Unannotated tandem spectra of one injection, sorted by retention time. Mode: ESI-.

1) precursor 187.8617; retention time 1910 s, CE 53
**Very strong (50-100%)** 61.9884,141.8694
**Strong (20-50%)** 159.8800
**Medium (5-20%)** 187.8621

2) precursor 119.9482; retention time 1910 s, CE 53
**Very strong (50-100%)** 61.9883

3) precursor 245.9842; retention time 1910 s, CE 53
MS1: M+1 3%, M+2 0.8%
**Very strong (50-100%)** 61.9884

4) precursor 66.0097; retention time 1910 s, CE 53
**Very strong (50-100%)** 66.0098
**Weak (0-5%)** 58.9780

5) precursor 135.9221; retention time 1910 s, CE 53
**Very strong (50-100%)** 61.9883
**Medium (5-20%)** 91.9916,76.9838,89.9308

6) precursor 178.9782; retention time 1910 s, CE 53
**Very strong (50-100%)** 84.9911
**Strong (20-50%)** 91.9922
**Medium (5-20%)** 58.9347,73.9793,62.9898

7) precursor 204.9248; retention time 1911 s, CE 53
**Very strong (50-100%)** 61.9883
**Medium (5-20%)** 91.9919,176.4176,140.3750,117.7808,69.2436,66.7964,51.3415

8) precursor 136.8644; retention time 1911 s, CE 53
**Very strong (50-100%)** 136.8640
**Strong (20-50%)** 65.9988,93.0356
**Medium (5-20%)** 79.9580,91.9892

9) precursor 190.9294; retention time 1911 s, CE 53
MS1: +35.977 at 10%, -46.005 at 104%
**Very strong (50-100%)** 92.9993,61.9884,102.9498,146.9407,174.0695
**Strong (20-50%)** 62.9011

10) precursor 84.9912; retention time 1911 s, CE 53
**Very strong (50-100%)** 84.9913
**Strong (20-50%)** 72.5382,51.6930,54.0911

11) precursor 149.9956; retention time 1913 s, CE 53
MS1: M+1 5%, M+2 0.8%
**Very strong (50-100%)** 149.9958,106.0059
**Medium (5-20%)** 91.5225,64.2884,83.8125,130.4913,139.6552,117.2379

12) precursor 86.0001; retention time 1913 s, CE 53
**Very strong (50-100%)** 86.0001
**Weak (0-5%)** 56.0834,59.7883,67.1817

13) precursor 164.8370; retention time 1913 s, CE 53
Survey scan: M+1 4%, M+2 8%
**Very strong (50-100%)** 164.8377
**Strong (20-50%)** 61.9884
**Medium (5-20%)** 91.9932,65.9987,58.9525

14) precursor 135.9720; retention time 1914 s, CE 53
**Very strong (50-100%)** 61.9883
**Medium (5-20%)** 135.9720,91.9918
**Weak (0-5%)** 114.9515

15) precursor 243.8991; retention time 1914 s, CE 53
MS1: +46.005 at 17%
**Very strong (50-100%)** 61.9883
**Medium (5-20%)** 91.9903,131.8804,104.8870,173.0389,219.9641,167.0368

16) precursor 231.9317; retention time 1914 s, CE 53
**Very strong (50-100%)** 61.9883
**Medium (5-20%)** 99.9268
**Weak (0-5%)** 178.0484,146.9674,115.9219,69.9749,54.9384,52.0120

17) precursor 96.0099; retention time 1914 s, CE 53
**Very strong (50-100%)** 68.0143,50.0035
**Strong (20-50%)** 96.0105
**Medium (5-20%)** 72.1568

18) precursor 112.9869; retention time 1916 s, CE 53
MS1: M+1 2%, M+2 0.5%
**Very strong (50-100%)** 68.9958
**Weak (0-5%)** 112.9870

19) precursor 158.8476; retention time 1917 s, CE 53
**Very strong (50-100%)** 155.2705,97.8059,57.3909,98.8055,56.6019

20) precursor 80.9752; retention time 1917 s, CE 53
**Very strong (50-100%)** 71.3136,56.1969,58.7142,50.9673

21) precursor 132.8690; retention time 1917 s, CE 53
**Very strong (50-100%)** 68.9958,132.8692
**Strong (20-50%)** 71.0141
**Medium (5-20%)** 115.0052,112.9873
**Weak (0-5%)** 74.0288

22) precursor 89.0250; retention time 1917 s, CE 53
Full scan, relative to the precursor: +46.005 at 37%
**Very strong (50-100%)** 89.0250
**Medium (5-20%)** 71.4150,82.5330,77.8415,77.0813,65.9326

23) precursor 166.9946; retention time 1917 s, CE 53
**Very strong (50-100%)** 68.9958
**Medium (5-20%)** 91.9919,101.4381,76.3052,70.2283,53.0727,69.7362,61.4209

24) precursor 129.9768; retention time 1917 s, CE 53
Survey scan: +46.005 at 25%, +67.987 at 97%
**Very strong (50-100%)** 61.9883
**Medium (5-20%)** 91.9918,52.4829,101.9087,64.4538,63.5867,80.1381,72.8408,54.1061,50.3455

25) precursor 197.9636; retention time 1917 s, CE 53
**Very strong (50-100%)** 61.9883,162.8406
**Strong (20-50%)** 68.9961
**Medium (5-20%)** 160.8438,91.9920,132.1647,124.1066,59.8879

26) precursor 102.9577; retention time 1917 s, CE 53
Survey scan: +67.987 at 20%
**Very strong (50-100%)** 61.9883
**Strong (20-50%)** 59.0136,82.9000,67.9683

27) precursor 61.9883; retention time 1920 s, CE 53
**Very strong (50-100%)** 61.9883

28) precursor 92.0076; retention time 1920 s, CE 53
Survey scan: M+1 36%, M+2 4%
**Very strong (50-100%)** 60.3194

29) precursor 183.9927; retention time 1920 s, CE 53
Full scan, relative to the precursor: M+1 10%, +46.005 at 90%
**Very strong (50-100%)** 68.9958
**Strong (20-50%)** 69.9993,113.9903
**Medium (5-20%)** 112.9874
**Weak (0-5%)** 156.1699,59.0679,79.0305

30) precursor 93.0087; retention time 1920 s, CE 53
**Very strong (50-100%)** 93.0103,65.0145
**Strong (20-50%)** 64.0067,65.9986

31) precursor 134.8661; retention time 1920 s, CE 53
**Very strong (50-100%)** 134.8668
**Strong (20-50%)** 92.0261
**Medium (5-20%)** 99.9269

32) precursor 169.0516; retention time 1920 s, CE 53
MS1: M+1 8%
**Very strong (50-100%)** 91.9908,125.0584,110.0627,74.1080
**Strong (20-50%)** 50.9618

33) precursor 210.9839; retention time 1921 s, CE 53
**Very strong (50-100%)** 68.9959,91.9891,195.0144,84.0303,97.9907
**Strong (20-50%)** 80.0910,60.0186,61.0052

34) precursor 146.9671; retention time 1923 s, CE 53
**Very strong (50-100%)** 61.9883

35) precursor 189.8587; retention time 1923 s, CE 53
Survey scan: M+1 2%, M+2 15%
**Very strong (50-100%)** 61.9883
**Strong (20-50%)** 143.8665,161.8772
**Medium (5-20%)** 189.8597

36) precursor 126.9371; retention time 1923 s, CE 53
**Very strong (50-100%)** 82.9465
**Medium (5-20%)** 119.3944,99.2681,59.7855
**Weak (0-5%)** 101.0616,51.5122,62.5186

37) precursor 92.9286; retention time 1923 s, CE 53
**Very strong (50-100%)** 65.0144,92.9287,64.0067
**Strong (20-50%)** 65.9986,67.0616

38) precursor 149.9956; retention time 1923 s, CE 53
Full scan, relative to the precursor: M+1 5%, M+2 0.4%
**Very strong (50-100%)** 116.6499,52.9077,54.9776,60.5855,70.8119,59.3970,58.9321

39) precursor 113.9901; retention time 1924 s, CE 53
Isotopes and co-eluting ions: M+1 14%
**Very strong (50-100%)** 69.9992,68.9959
**Strong (20-50%)** 64.0266,72.0066

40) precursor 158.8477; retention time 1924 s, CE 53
**Very strong (50-100%)** 158.8476,68.9959
**Strong (20-50%)** 91.9944,123.0859,91.8786

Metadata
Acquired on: Thermo Q Exactive Orbitrap
Preparation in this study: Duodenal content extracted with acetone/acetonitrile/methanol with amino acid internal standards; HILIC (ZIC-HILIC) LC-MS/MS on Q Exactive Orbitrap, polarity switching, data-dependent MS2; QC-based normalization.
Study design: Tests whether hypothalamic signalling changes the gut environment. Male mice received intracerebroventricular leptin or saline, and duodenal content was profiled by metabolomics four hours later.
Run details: run type: pooled QC; chromatography: HILIC; Merck SeQuant ZIC-HILIC (150 x 2.1 mm, 5 µm); material: Duodenum
Dataset: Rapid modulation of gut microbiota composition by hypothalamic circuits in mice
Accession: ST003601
